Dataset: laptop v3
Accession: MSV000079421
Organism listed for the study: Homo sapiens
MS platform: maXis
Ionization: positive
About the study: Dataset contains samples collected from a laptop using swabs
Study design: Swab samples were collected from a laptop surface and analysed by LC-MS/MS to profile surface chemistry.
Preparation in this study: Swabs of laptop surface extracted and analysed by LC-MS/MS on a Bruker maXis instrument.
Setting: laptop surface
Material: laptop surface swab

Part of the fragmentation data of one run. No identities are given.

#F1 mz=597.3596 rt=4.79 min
mz	abundance %
107.0462	5
121.0602	5
125.0984	4
139.1087	4
147.1222	5
193.0847	5
253.0861	5
279.1522	5
349.1909	5
351.2095	5
353.2295	6
383.1687	6
409.1851	5
423.1895	10
439.2243	8
594.3325	11
595.3406	17
597.3608	100

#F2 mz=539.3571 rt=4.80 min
mz	abundance %
107.0862	68
125.0993	100
135.0805	48
147.1214	62
149.0936	57
161.0979	62
184.0715	55
203.1386	48
245.1463	62
247.1384	55
258.1034	50
311.1848	54
341.1180	51
349.1415	55
465.3038	51
536.3376	79
537.3389	96
537.3962	55

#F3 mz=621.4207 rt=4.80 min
mz	abundance %
109.1035	6
125.0998	5
171.1117	7
173.1348	7
189.1098	6
251.1263	6
303.1516	5
333.1694	5
335.2172	7
377.1985	5
447.2505	5
503.2958	10
505.3103	5
604.3187	7
618.3725	11
619.2878	7
619.3768	44
621.4160	100

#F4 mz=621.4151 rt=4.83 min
mz	abundance %
107.0831	12
133.0993	8
171.0984	9
181.1250	8
227.1288	12
261.1122	9
291.1956	8
324.2294	8
335.1790	8
349.2379	7
375.2184	8
403.2141	9
419.2556	8
477.2709	8
601.3709	9
618.3644	13
619.3813	55
621.4152	100

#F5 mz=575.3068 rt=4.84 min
mz	abundance %
97.1004	23
125.0595	27
125.0926	26
153.0907	36
171.1025	26
203.1093	27
227.1264	100
228.1259	34
245.1397	34
277.1773	24
279.1573	24
361.2003	26
363.2156	39
387.2013	31
419.2362	27
573.2976	49
573.3433	44
575.3124	71

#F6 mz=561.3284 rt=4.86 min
mz	abundance %
111.0824	33
125.0963	73
157.0842	87
171.1028	62
213.1109	72
227.1273	100
245.1390	56
261.1880	40
335.1878	32
355.2090	85
363.2146	34
373.2218	70
387.2344	38
401.2190	56
415.2307	54
525.3001	36
543.3131	49
559.3242	96

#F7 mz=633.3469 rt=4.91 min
mz	abundance %
109.0989	18
125.0947	25
171.1007	39
185.1086	18
209.1192	27
227.1280	100
321.1307	18
395.1990	22
399.2436	18
415.2351	19
419.2372	25
427.2336	21
427.2410	21
537.3445	18
630.3810	20
631.3614	28
631.3911	38
631.4296	27

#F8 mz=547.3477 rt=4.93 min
mz	abundance %
107.0868	16
125.0967	13
153.0895	20
159.0795	13
171.1012	46
172.1071	13
218.1504	14
227.1261	14
245.1364	19
277.1824	16
291.1982	12
295.1900	13
359.2518	13
369.2235	13
387.2328	21
388.2399	16
545.3312	40
547.3510	100

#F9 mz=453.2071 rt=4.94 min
mz	abundance %
95.0477	6
99.0399	5
111.0831	5
145.0638	5
151.1084	8
153.0555	5
154.0066	5
177.0598	5
199.0768	5
207.1064	5
210.1811	8
239.0879	6
265.1570	5
351.1801	7
405.4809	5
450.2834	6
451.2646	9
453.2073	100

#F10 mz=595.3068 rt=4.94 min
mz	abundance %
123.0777	41
125.0932	65
193.0844	29
209.0774	49
222.0872	31
249.1515	31
265.1451	33
303.1502	31
349.1892	29
351.2192	38
377.1888	29
381.1471	31
405.2375	30
434.2589	38
493.2497	34
576.3136	28
592.3462	41
593.3323	100

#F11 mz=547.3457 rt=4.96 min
mz	abundance %
125.0959	16
153.1071	6
183.1062	6
191.1048	6
227.1344	9
293.1596	8
333.1951	9
335.1640	7
351.1762	7
367.2020	6
369.2291	11
373.2261	7
461.2991	7
475.2627	7
487.3181	7
545.3219	23
545.3388	25
547.3483	100

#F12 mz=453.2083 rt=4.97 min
mz	abundance %
48.0679	14
96.0566	12
96.0897	12
135.0125	13
160.9131	12
202.1213	12
210.1846	25
217.1980	12
221.1310	12
266.1422	12
286.0870	12
290.1815	12
293.2292	12
335.1799	17
392.2634	19
447.3275	12
451.2744	18
453.2092	100

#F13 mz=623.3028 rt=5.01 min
mz	abundance %
105.0659	6
123.0818	7
171.1046	6
193.0874	6
209.0792	30
211.0931	11
227.1257	15
337.2403	8
365.2271	6
435.1981	33
436.2000	15
437.2115	32
438.2168	14
605.3693	6
620.3834	14
621.3220	11
621.3849	14
623.3025	100

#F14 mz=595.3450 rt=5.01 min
mz	abundance %
123.0793	8
125.0980	14
149.0960	9
171.1014	8
189.0906	9
211.0938	32
227.1306	24
228.1336	9
249.1082	14
285.1236	9
407.2359	11
409.2198	64
410.2179	15
436.2144	8
437.2168	36
477.2890	8
593.3280	24
595.3439	100

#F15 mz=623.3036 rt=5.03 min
mz	abundance %
123.0807	15
145.1036	9
203.1038	10
209.0767	26
211.0971	12
227.1301	11
267.1566	9
383.2137	10
413.2122	9
433.2545	13
435.1964	32
436.2216	9
437.2092	20
438.2049	11
453.2057	9
587.3103	9
621.3689	31
623.3055	100

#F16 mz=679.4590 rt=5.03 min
mz	abundance %
135.1167	5
159.1190	6
184.0724	13
211.0959	5
267.1707	6
283.1487	5
323.1548	7
335.1791	7
337.2280	5
349.2025	5
365.2198	6
382.2549	5
561.3638	5
619.3000	5
676.3913	5
677.3092	10
677.3806	8
679.4606	100

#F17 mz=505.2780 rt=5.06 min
mz	abundance %
163.1155	21
191.1042	16
199.1079	14
261.1119	17
267.1559	17
309.1749	14
317.1703	100
318.1751	27
335.2192	20
347.1821	17
347.2327	26
385.2232	20
387.2100	17
485.3228	15
502.2781	16
503.3032	73
503.3291	64
505.2850	78

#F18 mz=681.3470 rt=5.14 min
mz	abundance %
121.1011	11
125.0977	10
153.0885	13
184.0739	11
211.0954	10
227.1284	13
267.1190	16
365.1876	11
365.2241	9
437.2099	11
447.2601	11
493.2424	23
563.3603	10
678.4664	11
679.3542	12
679.4003	16
679.4396	11
681.3471	100

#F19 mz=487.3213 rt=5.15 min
mz	abundance %
47.9633	17
97.1062	18
105.0701	22
141.0423	17
143.0854	16
145.0965	16
149.0910	18
155.1086	15
173.1368	16
178.2077	15
187.1055	16
189.1210	30
218.1208	16
227.1421	16
391.3007	15
445.2748	18
485.2957	21
487.3197	100

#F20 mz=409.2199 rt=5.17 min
mz	abundance %
102.0468	15
103.0564	17
122.0622	14
133.0718	14
159.1198	14
160.1272	14
163.1156	14
164.1022	15
179.1165	14
181.0923	16
185.1384	14
199.0769	15
249.1803	19
252.1198	14
389.2269	23
406.2650	13
407.2316	33
409.2163	100

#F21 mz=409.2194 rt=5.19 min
mz	abundance %
91.0580	16
126.0889	17
133.1015	19
143.1112	16
143.9307	14
147.1139	26
157.0978	14
174.0692	16
198.1435	15
219.1336	14
221.1546	17
231.0151	17
235.0341	15
247.1647	15
261.1375	14
292.1767	14
407.2458	20
409.2191	100

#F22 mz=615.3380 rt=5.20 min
mz	abundance %
125.0974	76
157.0878	55
183.1100	52
215.1339	59
218.1104	59
227.1250	68
245.1371	52
254.1461	50
277.1813	100
323.1613	51
335.1738	62
381.2324	59
391.2148	54
409.2245	50
441.2217	53
449.2566	61
613.3371	71
615.3403	97

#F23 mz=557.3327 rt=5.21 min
mz	abundance %
107.0887	50
135.0804	47
139.0747	44
159.0796	38
193.1223	73
227.1270	54
275.2031	42
277.1710	58
319.1880	57
341.2105	45
350.2455	40
369.2163	38
399.2048	42
418.2333	48
543.3358	43
555.2962	89
555.3428	100
557.3248	85

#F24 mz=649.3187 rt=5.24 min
mz	abundance %
145.1035	12
211.0911	11
249.1094	23
251.1641	11
259.1782	11
335.2198	13
337.2337	11
349.1989	15
435.1942	11
437.2198	11
461.2114	22
462.2199	11
475.2441	11
645.3888	12
646.3751	11
646.4099	20
647.4089	17
649.3205	100

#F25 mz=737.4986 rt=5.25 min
mz	abundance %
107.0504	6
125.0973	7
158.1095	6
287.1277	6
302.1313	6
323.1932	6
331.1838	8
408.2008	6
409.2260	6
409.2659	6
423.2322	9
477.2792	12
717.3856	6
719.3910	8
733.4344	6
735.4594	7
735.5131	7
737.4998	100

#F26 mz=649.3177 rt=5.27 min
mz	abundance %
157.0719	25
184.0709	25
189.1289	23
209.0844	23
233.1133	26
249.1084	32
271.1485	23
275.1218	23
320.1343	27
333.1917	24
349.1639	21
433.2314	22
475.2276	28
631.3550	25
646.3939	39
647.3419	37
647.4031	51
649.3124	100

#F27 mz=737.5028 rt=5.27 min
mz	abundance %
107.0886	6
119.0872	5
155.1043	6
161.0960	7
213.1117	6
313.2262	5
361.1927	5
379.2202	5
381.2230	5
391.2370	6
401.2280	7
451.2984	5
509.2557	5
533.3039	5
734.4070	6
734.4523	6
735.4395	7
737.5010	100

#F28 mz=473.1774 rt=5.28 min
mz	abundance %
119.0868	8
131.0865	12
147.0826	16
153.0629	10
176.0556	7
193.9034	7
209.0841	7
212.8794	7
229.1556	8
239.1094	8
261.1601	7
275.1349	8
287.1721	8
317.1837	7
401.2634	7
457.2899	8
471.2470	11
473.1745	100

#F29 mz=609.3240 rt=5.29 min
mz	abundance %
109.0999	20
171.1037	16
209.0717	17
209.1445	16
223.1392	16
227.1197	20
292.1942	24
293.1742	26
293.2102	22
337.1026	90
407.2056	20
421.2160	34
423.1958	15
435.2409	21
606.3823	19
607.3221	54
607.4102	27
609.3214	100

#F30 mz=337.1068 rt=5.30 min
mz	abundance %
105.0347	7
111.0812	8
117.0035	10
119.0146	8
123.0464	8
123.0839	9
129.0720	8
145.0569	7
149.0258	7
149.0638	9
161.9848	8
167.0373	7
172.0813	7
178.0537	8
197.0230	8
245.0906	9
259.1656	8
337.1038	100

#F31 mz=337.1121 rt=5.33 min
mz	abundance %
86.9017	37
105.0321	100
106.0345	57
119.0168	37
149.0633	63
154.0760	37
156.1017	41
160.9930	49
167.1068	34
179.0008	72
179.0662	32
179.9721	42
182.9911	32
183.0127	32
193.0491	35
205.0129	32
208.1367	38
235.1475	32

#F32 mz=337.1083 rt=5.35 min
mz	abundance %
103.0557	10
117.0020	14
136.9395	12
149.0603	16
159.1072	11
160.0769	10
160.9917	18
169.0737	14
169.1254	11
179.0021	10
182.9882	10
197.0075	10
197.0815	11
211.0990	10
235.2540	12
236.1546	10
317.2159	10
337.1042	100

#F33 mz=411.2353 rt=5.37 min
mz	abundance %
88.9883	14
96.0801	15
110.9722	14
122.0711	15
135.0889	13
136.0080	14
148.1216	13
159.0797	16
160.1248	13
169.1176	15
173.8360	14
183.0394	13
183.0636	15
185.2088	13
201.1509	14
211.0933	29
392.2922	13
411.2368	100

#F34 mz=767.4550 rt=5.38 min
mz	abundance %
125.0950	8
143.0876	9
171.1034	12
211.0985	7
227.1276	16
335.2186	12
353.2328	14
367.1928	8
397.2214	8
437.2065	8
437.2304	11
438.2160	8
579.3484	31
580.3578	8
749.4594	9
764.4760	10
765.4278	27
767.4543	100

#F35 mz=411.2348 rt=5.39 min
mz	abundance %
83.0649	10
101.0588	11
105.0924	10
107.0914	11
108.0588	13
124.9350	10
125.0617	11
144.0931	11
148.0853	11
153.0925	10
159.0721	10
193.1332	10
205.1207	10
207.1707	11
209.1216	11
211.1027	12
367.1583	10
411.2344	100

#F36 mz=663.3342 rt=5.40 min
mz	abundance %
131.0829	15
149.0936	11
163.1132	9
171.1058	9
211.0911	12
227.1339	13
249.1101	55
275.1977	9
335.1904	9
349.1997	9
375.2537	10
437.2086	12
475.2293	38
476.2301	11
659.3613	10
660.4238	9
661.3799	19
663.3355	100

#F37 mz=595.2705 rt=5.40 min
mz	abundance %
189.1289	17
283.0153	11
307.1778	11
313.2826	13
323.1745	18
329.1684	12
337.1042	18
339.2460	11
361.1964	15
393.2536	12
399.1949	12
404.2527	12
411.2193	11
435.2700	12
592.3699	42
593.3262	32
593.3691	28
595.2725	100

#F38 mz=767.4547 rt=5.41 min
mz	abundance %
105.0685	21
119.0868	16
123.1190	18
166.0784	13
227.1229	21
333.1950	18
335.1751	20
407.2315	16
423.2407	15
437.2189	14
449.2614	15
451.2580	17
467.2190	14
532.3339	14
579.3530	21
580.3535	15
765.4304	39
767.4554	100

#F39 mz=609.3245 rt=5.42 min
mz	abundance %
107.0881	13
123.0418	12
161.0986	14
195.0968	13
227.1295	12
271.0863	10
291.1944	13
337.1043	13
339.2501	28
353.1691	13
421.2154	23
422.2202	13
437.2132	18
438.2115	11
606.3339	10
607.3371	28
607.3725	20
609.3254	100

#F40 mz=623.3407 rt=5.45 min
mz	abundance %
135.0796	20
153.0851	20
187.1134	17
211.0990	29
225.0905	20
253.1642	17
339.2533	20
345.2012	27
365.1371	22
365.2367	16
413.2594	22
435.2340	24
436.2388	19
505.2598	23
620.3969	18
621.3547	32
621.4171	86
623.3364	100

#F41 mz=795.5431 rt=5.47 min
mz	abundance %
99.0834	6
123.0947	5
151.0692	8
171.1051	8
217.1306	5
245.1442	7
393.2455	5
397.2066	6
423.1928	6
437.2020	5
481.2751	5
493.2215	5
702.4677	5
792.4027	5
792.4969	6
793.4510	7
793.4991	7
795.5394	100

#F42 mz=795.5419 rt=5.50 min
mz	abundance %
133.0992	7
171.1008	7
177.1245	7
195.1033	6
227.1301	15
237.1058	6
265.1458	11
276.1684	9
301.0950	7
337.1037	7
435.2223	7
437.2090	8
611.3358	8
791.4651	8
792.4555	7
793.4410	11
793.4825	14
795.5399	100

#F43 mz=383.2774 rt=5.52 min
mz	abundance %
63.0868	10
70.0414	10
76.9298	12
91.0580	10
95.0478	10
97.0630	9
105.0720	10
108.0236	9
109.1022	9
160.0391	13
162.1390	10
179.0393	9
213.0450	20
217.1278	12
226.1030	10
324.1526	10
330.1483	10
383.2750	100

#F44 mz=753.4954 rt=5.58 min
mz	abundance %
121.0668	11
145.0974	8
147.1183	10
171.1042	10
191.1019	7
227.1288	7
227.1557	8
245.1588	7
331.2138	7
379.2513	11
419.2622	7
437.2141	7
525.2598	8
565.2968	15
750.3679	7
751.4117	13
751.4431	25
753.4958	100

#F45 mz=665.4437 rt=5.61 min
mz	abundance %
105.0693	5
149.0219	7
149.0981	5
163.1118	5
167.0725	5
181.1200	5
227.1363	8
279.1550	5
366.2676	5
451.2694	5
479.2743	5
481.2934	5
547.3699	5
662.4061	8
663.3572	5
663.3704	10
663.4186	13
665.4411	100

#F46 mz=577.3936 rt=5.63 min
mz	abundance %
164.1049	5
165.1357	3
227.1259	3
245.1454	4
261.1045	4
266.1199	3
268.1610	5
295.1795	4
315.2020	3
325.2350	4
337.2011	4
391.2367	7
419.2749	3
435.2768	4
557.3286	4
575.2747	3
575.3400	7
577.3885	100

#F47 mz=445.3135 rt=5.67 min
mz	abundance %
122.1436	3
133.1039	3
166.0953	3
170.1069	3
184.0874	4
195.0683	3
208.0963	3
215.0846	3
231.8291	3
241.0999	3
268.1544	3
270.2441	4
313.9765	4
349.2081	3
381.3843	3
400.7183	3
443.7519	3
445.3136	100

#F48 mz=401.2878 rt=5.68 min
mz	abundance %
99.0835	4
100.9369	4
137.0629	4
147.1310	4
149.0961	3
159.0847	4
161.1354	4
165.1561	3
199.1191	4
225.1294	4
227.1059	3
247.1674	4
283.2626	10
289.9346	3
327.2031	3
340.2402	4
355.2390	4
401.2866	100

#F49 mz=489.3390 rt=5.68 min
mz	abundance %
103.8830	8
125.9529	9
149.9082	9
189.1205	9
192.9301	11
213.0538	10
215.1837	11
227.0580	9
245.1570	9
293.7768	11
348.1965	12
359.2230	9
375.2038	11
397.2745	9
446.2856	11
487.2949	17
487.3308	17
489.3355	100

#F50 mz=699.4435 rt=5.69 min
mz	abundance %
125.0574	4
125.0971	6
163.1082	4
211.0991	3
227.1292	3
333.1688	3
401.2228	3
405.2703	3
419.2613	3
475.2257	4
477.2686	3
511.3391	9
512.3463	6
563.3104	3
681.4379	5
682.4475	3
697.4297	6
699.4424	100

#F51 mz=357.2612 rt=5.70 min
mz	abundance %
105.0790	14
107.0483	10
115.0584	11
123.0794	11
135.0427	10
147.1214	10
154.0833	9
175.0073	10
192.0390	9
205.7964	12
215.0700	10
226.9232	9
236.1791	10
247.2058	10
265.2429	10
295.1486	10
312.2489	12
357.2623	100

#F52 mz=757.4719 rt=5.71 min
mz	abundance %
112.8571	10
126.0980	11
171.1011	13
185.1243	10
189.0990	11
191.1076	14
199.0944	15
227.1271	21
233.1208	11
249.1386	11
365.1252	11
417.2637	11
419.2278	10
573.3416	11
753.4069	11
754.4564	19
755.4621	28
757.4686	100

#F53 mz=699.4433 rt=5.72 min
mz	abundance %
163.0722	3
171.1007	4
184.0686	3
209.1180	4
211.0964	4
305.1460	4
361.2037	5
365.1342	4
435.3300	4
511.3352	4
553.3043	3
681.4352	5
682.4311	4
683.4372	4
696.3926	3
697.3700	6
697.4194	7
699.4429	100

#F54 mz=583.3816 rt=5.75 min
mz	abundance %
121.1030	9
155.1118	5
166.1696	6
171.0626	6
187.0781	6
191.0509	6
195.0766	6
220.1476	5
222.1556	6
243.1215	9
324.1813	6
357.1493	6
365.1341	8
471.2554	6
554.8047	6
580.3727	6
581.3642	100
583.3799	81

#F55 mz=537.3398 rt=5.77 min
mz	abundance %
112.0494	10
155.0870	8
171.0987	10
178.1252	7
192.1367	15
193.1223	13
199.1290	9
249.1102	8
275.2016	9
347.2157	9
395.2120	7
419.2124	7
534.3254	10
534.3439	8
534.8400	10
535.2728	11
535.3262	17
537.3378	100

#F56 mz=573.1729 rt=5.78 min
mz	abundance %
106.0385	3
119.0840	5
163.1143	3
171.0996	3
194.0533	3
221.1285	2
233.0794	8
291.2325	3
381.0927	3
386.2481	3
451.3877	2
527.3179	3
559.3276	3
569.8712	2
571.2731	3
571.3365	4
571.3751	3
573.1727	100

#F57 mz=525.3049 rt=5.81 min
mz	abundance %
105.0702	12
119.0884	12
121.0997	14
125.0020	13
133.0987	18
139.1145	13
145.0953	13
149.0970	20
230.1667	12
267.1560	12
275.1917	12
313.1636	14
331.2339	12
333.2383	13
499.3245	15
523.3251	16
523.3677	19
525.3058	100

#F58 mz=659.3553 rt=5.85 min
mz	abundance %
135.1155	3
163.1146	3
173.1365	4
175.1141	3
207.1422	3
315.1455	3
315.1870	4
317.2084	4
318.2119	4
319.1904	5
365.1361	100
366.1386	15
367.1433	4
372.2591	4
453.3352	4

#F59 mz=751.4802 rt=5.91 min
mz	abundance %
184.0750	10
213.0596	5
227.1313	6
283.0201	14
348.1870	5
365.1382	12
410.3007	5
425.2494	6
437.2095	5
491.3284	5
507.2882	5
545.3419	5
625.3262	10
626.3217	6
747.4329	5
749.4011	9
749.4760	8
751.4821	100

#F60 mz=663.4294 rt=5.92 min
mz	abundance %
107.0833	3
109.0617	4
135.1178	6
159.1159	3
171.1142	3
197.1290	4
205.1239	3
243.0958	3
318.2191	4
319.1947	4
319.2211	4
365.1357	56
366.1394	12
463.2589	4
519.3117	3
661.4306	4
661.4456	4
663.4286	100
